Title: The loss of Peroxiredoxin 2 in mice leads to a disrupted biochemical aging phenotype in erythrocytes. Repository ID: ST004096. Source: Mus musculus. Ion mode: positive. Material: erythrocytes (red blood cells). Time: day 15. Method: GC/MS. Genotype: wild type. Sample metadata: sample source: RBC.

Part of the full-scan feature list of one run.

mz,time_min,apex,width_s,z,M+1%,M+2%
106.1,4.74,1.7e5,1,-,-,-
89.9,4.74,1.5e5,2,-,-,-
267.1,4.74,1.2e5,2,-,-,-
52.1,4.74,1.2e5,3,-,-,-
141.0,4.74,1.1e5,1,-,-,-
182.1,4.74,9.2e4,1,-,-,-
180.2,4.74,8.0e4,1,-,-,-
189.3,4.74,6.6e4,1,-,-,-
251.7,4.74,6.5e4,1,-,-,-
64.1,4.74,2.7e5,1,-,-,-
125.1,4.74,2.6e5,1,-,-,-
111.1,4.74,2.5e5,1,-,-,-
194.2,4.74,2.5e5,1,-,-,-
91.0,4.74,2.2e5,1,-,-,-
112.2,4.74,2.2e5,1,-,-,-
132.1,4.74,2.2e5,2,-,-,-
241.1,4.74,2.1e5,1,-,-,-
133.1,4.74,2.1e5,3,-,-,-
193.2,4.74,1.9e5,1,-,-,-
101.1,4.74,1.8e5,1,-,-,-
98.1,4.74,1.8e5,2,-,-,-
134.1,4.74,1.7e5,1,-,-,-
108.1,4.74,1.6e5,1,-,-,-
210.2,4.74,1.6e5,1,1,17,12
102.2,4.74,1.5e5,2,-,-,-
89.1,4.74,1.5e5,1,-,-,-
109.0,4.74,1.4e5,1,-,-,-
65.1,4.74,1.4e5,1,-,-,-
181.3,4.74,1.3e5,2,-,-,-
253.6,4.74,1.3e5,2,-,-,-
124.1,4.74,1.3e5,1,-,-,-
67.1,4.74,1.2e5,3,-,-,-
183.2,4.74,1.2e5,1,-,-,-
268.2,4.74,1.1e5,1,-,-,-
110.0,4.74,1.0e5,1,-,-,-
165.2,4.74,9.9e4,1,-,-,-
93.1,4.74,9.1e4,1,-,-,-
91.9,4.74,8.9e4,2,-,-,-
174.2,4.74,7.4e4,3,-,-,-
167.1,4.74,6.5e4,1,-,-,-
